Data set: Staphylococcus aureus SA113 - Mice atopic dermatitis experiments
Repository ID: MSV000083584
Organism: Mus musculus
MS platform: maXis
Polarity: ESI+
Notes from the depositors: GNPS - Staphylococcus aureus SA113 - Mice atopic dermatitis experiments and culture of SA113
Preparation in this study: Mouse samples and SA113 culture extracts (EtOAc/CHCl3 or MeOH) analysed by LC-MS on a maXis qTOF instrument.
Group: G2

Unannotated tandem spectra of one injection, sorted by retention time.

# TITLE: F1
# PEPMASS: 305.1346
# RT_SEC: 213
Ion m/z	RelativeIntensity (%)
305.1355	100
219.0689	12
153.0542	11
119.0848	11
208.1463	10
207.1496	10
167.0537	9
223.1336	9
241.1112	8
91.0405	8
$$$$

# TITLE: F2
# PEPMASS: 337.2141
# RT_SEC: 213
Ion m/z	RelativeIntensity (%)
335.1778	100
103.0752	70
147.1040	26
222.0756	19
169.0868	19
181.0461	18
301.1516	17
248.1241	16
239.1613	16
277.1281	16
$$$$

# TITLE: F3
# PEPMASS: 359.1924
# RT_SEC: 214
Ion m/z	RelativeIntensity (%)
317.1556	100
325.1629	77
325.1993	63
189.0920	62
181.0858	50
189.1274	41
357.2536	38
237.1446	37
343.1922	37
187.1053	36
$$$$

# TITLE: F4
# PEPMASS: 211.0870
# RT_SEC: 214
Ion m/z	RelativeIntensity (%)
149.0595	100
99.0426	73
169.1214	62
135.0788	53
128.1223	50
123.0748	35
149.0293	25
145.1019	18
$$$$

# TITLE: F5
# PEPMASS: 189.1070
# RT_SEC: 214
Ion m/z	RelativeIntensity (%)
189.1108	100
125.0602	45
171.1041	25
143.0690	24
165.1178	20
101.0965	20
170.0886	15
167.0662	14
143.0094	8
183.0700	5
$$$$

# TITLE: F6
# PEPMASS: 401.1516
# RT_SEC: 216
Ion m/z	RelativeIntensity (%)
401.1568	100
269.1369	27
213.1178	18
247.1380	15
169.1362	15
215.1289	14
399.1826	14
213.2603	14
119.0777	13
206.1570	13
$$$$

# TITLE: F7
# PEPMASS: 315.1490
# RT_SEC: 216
Ion m/z	RelativeIntensity (%)
279.1367	100
297.1487	46
211.0772	30
200.0753	19
127.0767	17
149.0624	17
261.1834	15
117.0656	14
212.0858	14
237.0970	13
$$$$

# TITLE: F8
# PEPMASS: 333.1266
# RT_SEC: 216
Ion m/z	RelativeIntensity (%)
167.0689	100
137.0585	71
168.0759	17
138.0645	10
303.1379	10
179.0662	9
168.0565	5
243.0983	5
267.1645	5
271.0820	5
$$$$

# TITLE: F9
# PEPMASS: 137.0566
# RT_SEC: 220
Ion m/z	RelativeIntensity (%)
137.0586	100
122.0378	11
95.0867	7
94.0340	7
93.0673	5
$$$$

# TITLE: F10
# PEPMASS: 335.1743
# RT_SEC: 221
Ion m/z	RelativeIntensity (%)
333.1654	100
167.0638	95
231.1426	93
228.1477	78
260.0556	74
243.0856	68
96.0905	67
168.0695	64
195.0645	64
315.1829	62
$$$$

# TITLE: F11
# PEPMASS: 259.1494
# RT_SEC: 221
Ion m/z	RelativeIntensity (%)
95.0842	100
157.0869	81
175.1014	71
141.0552	68
203.1247	67
195.1454	62
137.0936	62
139.0794	62
163.1085	60
143.1055	56
$$$$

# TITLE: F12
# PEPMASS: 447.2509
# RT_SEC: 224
Ion m/z	RelativeIntensity (%)
447.2549	100
235.1457	19
229.1514	18
263.1385	15
245.1306	10
383.2312	10
384.2250	8
229.1282	6
360.1976	6
405.2090	6
$$$$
